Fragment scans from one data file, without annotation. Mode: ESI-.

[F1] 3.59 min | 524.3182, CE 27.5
BEGIN PEAKS
  '61.9883': 100
  '68.8719': 4
  '152.9957': 4
END PEAKS

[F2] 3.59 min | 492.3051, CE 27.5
BEGIN PEAKS
  '61.9883': 100
  '267.1952': 36
END PEAKS

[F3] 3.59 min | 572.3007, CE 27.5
BEGIN PEAKS
  '61.9883': 100
  '146.9661': 32
END PEAKS

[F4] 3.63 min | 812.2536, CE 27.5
BEGIN PEAKS
  '61.9882': 55
  '146.9660': 100
END PEAKS

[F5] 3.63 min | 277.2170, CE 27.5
BEGIN PEAKS
  '68.8358': 29
  '277.2170': 100
END PEAKS

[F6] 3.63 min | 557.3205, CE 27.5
BEGIN PEAKS
  '61.9883': 100
END PEAKS

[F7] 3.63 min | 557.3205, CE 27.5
BEGIN PEAKS
  '61.9883': 100
  '255.2332': 2
END PEAKS

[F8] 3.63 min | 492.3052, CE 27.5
BEGIN PEAKS
  '61.9883': 100
  '68.9950': 23
END PEAKS

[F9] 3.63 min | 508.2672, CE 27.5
BEGIN PEAKS
  '61.9882': 60
  '68.8955': 57
  '152.9958': 54
  '255.2326': 100
  '269.2122': 74
  '283.2276': 82
END PEAKS

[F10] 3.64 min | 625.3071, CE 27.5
BEGIN PEAKS
  '61.9883': 100
  '98.3344': 48
  '129.9760': 66
END PEAKS

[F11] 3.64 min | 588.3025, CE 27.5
BEGIN PEAKS
  '61.9883': 100
  '69.0960': 2
  '179.0115': 6
  '245.0546': 3
  '269.2120': 2
  '435.2529': 2
END PEAKS

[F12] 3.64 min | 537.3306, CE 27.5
BEGIN PEAKS
  '61.9883': 35
  '101.0244': 40
  '102.0277': 7
  '196.0379': 7
  '255.2328': 100
  '256.2355': 11
  '452.2784': 16
  '480.3094': 15
END PEAKS

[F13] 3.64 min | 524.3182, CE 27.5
BEGIN PEAKS
  '61.9883': 100
  '98.3344': 4
  '152.9958': 4
END PEAKS

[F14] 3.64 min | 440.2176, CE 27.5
BEGIN PEAKS
  '61.9883': 8
  '68.8933': 4
  '68.9196': 4
  '78.9590': 81
  '96.9696': 27
  '111.9567': 18
  '151.9877': 4
  '152.9958': 100
  '171.0064': 7
END PEAKS

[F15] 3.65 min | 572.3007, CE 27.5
BEGIN PEAKS
  '61.9883': 100
  '146.9658': 31
END PEAKS

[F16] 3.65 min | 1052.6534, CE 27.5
BEGIN PEAKS
  '557.3204': 100
END PEAKS

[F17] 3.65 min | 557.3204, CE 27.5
BEGIN PEAKS
  '61.9883': 100
END PEAKS

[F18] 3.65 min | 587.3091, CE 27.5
BEGIN PEAKS
  '61.9883': 100
  '78.9590': 21
  '152.9956': 11
  '179.0111': 19
END PEAKS

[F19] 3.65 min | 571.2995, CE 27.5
BEGIN PEAKS
  '61.9883': 100
  '69.0061': 3
  '75.0088': 4
  '146.9660': 6
END PEAKS

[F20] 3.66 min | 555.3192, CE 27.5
BEGIN PEAKS
  '59.9852': 100
  '61.9883': 100
  '68.9197': 10
  '78.9590': 44
  '96.9696': 22
  '111.9568': 9
  '122.9854': 9
  '152.9958': 26
  '179.0117': 11
  '253.2178': 10
  '255.2330': 17
END PEAKS

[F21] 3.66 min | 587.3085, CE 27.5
BEGIN PEAKS
  '61.9883': 100
  '68.8074': 14
  '78.9592': 16
END PEAKS

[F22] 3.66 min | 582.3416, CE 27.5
BEGIN PEAKS
  '61.9883': 29
  '68.8810': 13
  '68.8951': 12
  '87.0087': 100
END PEAKS

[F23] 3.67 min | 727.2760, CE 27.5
BEGIN PEAKS
  '61.9882': 99
  '68.8760': 27
  '146.9659': 100
END PEAKS

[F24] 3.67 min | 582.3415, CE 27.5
BEGIN PEAKS
  '61.9883': 18
  '69.1407': 9
  '87.0087': 100
  '255.2318': 10
END PEAKS

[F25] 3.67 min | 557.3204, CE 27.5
BEGIN PEAKS
  '61.9883': 100
END PEAKS

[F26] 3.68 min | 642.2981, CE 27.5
BEGIN PEAKS
  '61.9883': 100
  '68.8677': 7
  '69.1268': 6
  '146.9660': 71
END PEAKS

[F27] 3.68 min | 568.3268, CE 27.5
BEGIN PEAKS
  '72.9930': 100
  '101.0245': 39
  '255.2324': 19
END PEAKS

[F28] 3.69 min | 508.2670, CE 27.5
BEGIN PEAKS
  '61.9881': 67
  '255.2316': 100
  '269.2124': 89
  '283.2267': 77
END PEAKS

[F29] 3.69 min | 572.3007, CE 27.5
BEGIN PEAKS
  '61.9883': 100
  '68.9291': 9
  '68.9992': 9
  '146.9660': 32
END PEAKS

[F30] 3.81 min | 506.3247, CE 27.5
BEGIN PEAKS
  '61.9882': 20
  '281.2484': 100
END PEAKS

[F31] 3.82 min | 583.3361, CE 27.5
BEGIN PEAKS
  '61.9883': 100
  '69.0081': 3
END PEAKS

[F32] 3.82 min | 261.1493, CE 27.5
BEGIN PEAKS
  '69.0345': 100
END PEAKS

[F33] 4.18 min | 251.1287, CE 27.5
BEGIN PEAKS
  '61.9883': 75
  '120.9601': 92
  '189.1281': 70
  '233.1175': 74
  '251.1258': 100
END PEAKS

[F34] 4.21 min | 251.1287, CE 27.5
BEGIN PEAKS
  '61.9882': 59
  '84.0215': 47
  '120.9602': 83
  '135.0813': 49
  '189.1284': 60
  '207.1385': 64
  '233.1183': 69
  '251.1271': 100
END PEAKS

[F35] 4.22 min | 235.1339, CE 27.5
BEGIN PEAKS
  '69.0345': 43
  '170.9874': 100
END PEAKS

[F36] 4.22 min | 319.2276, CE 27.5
BEGIN PEAKS
  '319.2280': 100
END PEAKS

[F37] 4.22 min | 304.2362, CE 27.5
BEGIN PEAKS
  '220.9843': 25
  '304.2362': 100
END PEAKS

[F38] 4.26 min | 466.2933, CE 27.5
BEGIN PEAKS
  '96.9602': 75
  '269.2493': 100
END PEAKS

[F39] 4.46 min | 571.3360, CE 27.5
BEGIN PEAKS
  '61.9883': 100
  '146.9660': 68
  '231.9430': 8
END PEAKS

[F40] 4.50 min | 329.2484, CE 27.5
BEGIN PEAKS
  '68.8430': 29
  '68.9166': 25
  '285.2586': 29
  '329.2487': 100
END PEAKS

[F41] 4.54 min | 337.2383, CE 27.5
BEGIN PEAKS
  '75.0087': 100
END PEAKS

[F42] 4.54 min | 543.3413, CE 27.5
BEGIN PEAKS
  '61.9883': 100
  '69.0224': 6
END PEAKS

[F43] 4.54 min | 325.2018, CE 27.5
BEGIN PEAKS
  '325.1825': 100
END PEAKS

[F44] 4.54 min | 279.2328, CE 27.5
BEGIN PEAKS
  '68.8936': 2
  '68.9235': 2
  '98.3371': 2
  '279.2328': 100
END PEAKS

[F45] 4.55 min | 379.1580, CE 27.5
BEGIN PEAKS
  '99.9259': 87
  '115.9209': 65
  '116.9286': 100
  '379.1584': 65
END PEAKS

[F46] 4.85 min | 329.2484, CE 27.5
BEGIN PEAKS
  '68.8808': 49
  '285.2588': 72
  '329.2485': 100
END PEAKS

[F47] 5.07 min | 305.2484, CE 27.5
BEGIN PEAKS
  '98.3341': 10
  '220.9843': 32
  '305.2485': 100
END PEAKS

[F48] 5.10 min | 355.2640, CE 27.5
BEGIN PEAKS
  '355.2643': 100
END PEAKS

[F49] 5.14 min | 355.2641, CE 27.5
BEGIN PEAKS
  '68.8641': 100
END PEAKS

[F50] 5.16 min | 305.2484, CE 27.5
BEGIN PEAKS
  '220.9843': 49
  '305.2484': 100
END PEAKS

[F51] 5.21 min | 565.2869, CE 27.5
BEGIN PEAKS
  '61.9883': 41
  '101.0243': 24
  '283.2641': 100
  '480.3105': 15
END PEAKS

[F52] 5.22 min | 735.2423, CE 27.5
BEGIN PEAKS
  '61.9883': 63
  '68.8203': 27
  '146.9660': 100
END PEAKS

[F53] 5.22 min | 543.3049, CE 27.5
BEGIN PEAKS
  '61.9883': 93
  '68.8625': 38
  '68.9465': 34
  '283.2643': 100
END PEAKS

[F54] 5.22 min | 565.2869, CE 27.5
BEGIN PEAKS
  '61.9883': 45
  '101.0244': 27
  '196.0382': 9
  '283.2642': 100
  '480.3087': 14
END PEAKS

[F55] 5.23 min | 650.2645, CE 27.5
BEGIN PEAKS
  '61.9883': 66
  '146.9661': 100
END PEAKS

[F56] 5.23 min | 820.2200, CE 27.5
BEGIN PEAKS
  '61.9883': 39
  '146.9659': 100
END PEAKS

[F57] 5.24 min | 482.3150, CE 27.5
BEGIN PEAKS
  '69.0217': 9
  '78.9588': 9
  '283.2642': 45
  '284.2677': 60
  '285.2706': 100
  '482.3147': 16
END PEAKS

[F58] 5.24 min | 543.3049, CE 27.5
BEGIN PEAKS
  '61.9883': 77
  '68.9546': 20
  '69.0124': 19
  '283.2641': 100
  '480.3085': 25
END PEAKS

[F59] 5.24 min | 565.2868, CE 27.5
BEGIN PEAKS
  '61.9882': 46
  '101.0245': 26
  '196.0374': 9
  '283.2641': 100
  '480.3095': 19
END PEAKS

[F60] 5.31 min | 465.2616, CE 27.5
BEGIN PEAKS
  '96.9601': 100
  '152.9959': 25
END PEAKS

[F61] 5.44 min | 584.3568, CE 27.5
BEGIN PEAKS
  '61.9883': 100
  '152.9955': 27
  '283.2635': 27
END PEAKS

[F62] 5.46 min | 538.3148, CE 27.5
BEGIN PEAKS
  '68.8860': 31
  '68.9527': 33
  '69.0622': 28
  '283.2642': 100
  '313.2379': 30
END PEAKS

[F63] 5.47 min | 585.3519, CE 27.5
BEGIN PEAKS
  '61.9883': 100
  '283.2654': 2
END PEAKS
